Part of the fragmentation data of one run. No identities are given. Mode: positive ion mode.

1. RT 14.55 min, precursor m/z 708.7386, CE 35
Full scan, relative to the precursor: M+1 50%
++++ >60%: 708.739 | + <5%: 383.142, 439.204, 495.267, 551.330, 607.391, 663.454

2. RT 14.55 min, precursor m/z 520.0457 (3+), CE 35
++++ >60%: 173.462 | +++ 25-60%: 133.086, 503.308 | ++ 5-25%: 149.512, 174.962, 177.112, 184.963, 205.980, 210.472, 229.851, 238.339, 261.908, 325.322, 375.853, 418.395, 850.033, 1115.452, 1322.547

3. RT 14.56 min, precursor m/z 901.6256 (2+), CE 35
++++ >60%: 603.535 | ++ 5-25%: 173.460, 601.519, 605.550 | + <5%: 265.253, 604.537

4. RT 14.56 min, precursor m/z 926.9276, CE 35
++++ >60%: 891.886 | +++ 25-60%: 95.085, 123.131, 133.857, 145.182, 168.971, 170.217, 310.804 | ++ 5-25%: 103.981

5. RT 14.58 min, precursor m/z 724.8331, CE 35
++++ >60%: 89.060 | +++ 25-60%: 87.045, 133.087 | ++ 5-25%: 110.895, 177.113, 266.738, 268.128, 328.929, 468.817, 526.933

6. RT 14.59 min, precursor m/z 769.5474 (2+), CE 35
++++ >60%: 133.086, 173.460 | +++ 25-60%: 177.112 | ++ 5-25%: 202.923, 221.138, 229.653, 231.078, 254.817, 269.138, 479.145, 769.547, 798.745, 837.503, 1212.880, 1224.056, 1249.220, 1293.888, 1342.365

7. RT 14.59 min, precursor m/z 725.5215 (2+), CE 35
++++ >60%: 133.086, 173.462 | +++ 25-60%: 177.112 | ++ 5-25%: 134.089, 140.215, 221.138, 221.213, 221.641, 341.342, 372.349, 591.369, 636.211, 717.507, 718.011, 734.195, 998.808, 1169.856, 1201.692

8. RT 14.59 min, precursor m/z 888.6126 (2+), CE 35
++++ >60%: 173.463 | ++ 5-25%: 144.378, 144.534, 151.607, 173.454, 183.561, 197.340, 263.368, 442.489, 490.800, 642.881, 680.612, 921.495, 1627.630 | + <5%: 144.526, 149.460

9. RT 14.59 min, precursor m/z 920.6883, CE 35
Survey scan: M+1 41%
++++ >60%: 133.086, 268.180, 278.278, 369.353, 563.906, 647.666, 851.497, 853.653, 869.362, 904.666 | +++ 25-60%: 97.101, 140.891, 142.950

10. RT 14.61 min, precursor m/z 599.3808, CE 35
++++ >60%: 89.060 | +++ 25-60%: 77.016, 77.920, 93.934, 133.086, 134.136, 177.112, 232.830, 363.980, 407.789, 463.108, 463.154

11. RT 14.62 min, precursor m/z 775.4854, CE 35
++++ >60%: 111.092 | +++ 25-60%: 89.060, 122.008, 129.096, 133.085, 154.953, 165.132, 232.078, 293.114, 319.060, 636.869, 751.920

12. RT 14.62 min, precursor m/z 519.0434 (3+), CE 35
++++ >60%: 173.463 | +++ 25-60%: 133.086, 503.308 | ++ 5-25%: 155.449, 165.187, 173.454, 177.112, 215.579, 226.980, 347.579, 506.766, 508.737, 943.891, 1105.913, 1111.564, 1447.423

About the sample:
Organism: Homo sapiens
MS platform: Obitrap ID-X Tribrid
Run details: clinical group: deceased body donor; material: tibial bone; decomposition stage: Skeletonised; method: reversed-phase C18, positive ESI, lipidomics; time: 834 days post-mortem
Project: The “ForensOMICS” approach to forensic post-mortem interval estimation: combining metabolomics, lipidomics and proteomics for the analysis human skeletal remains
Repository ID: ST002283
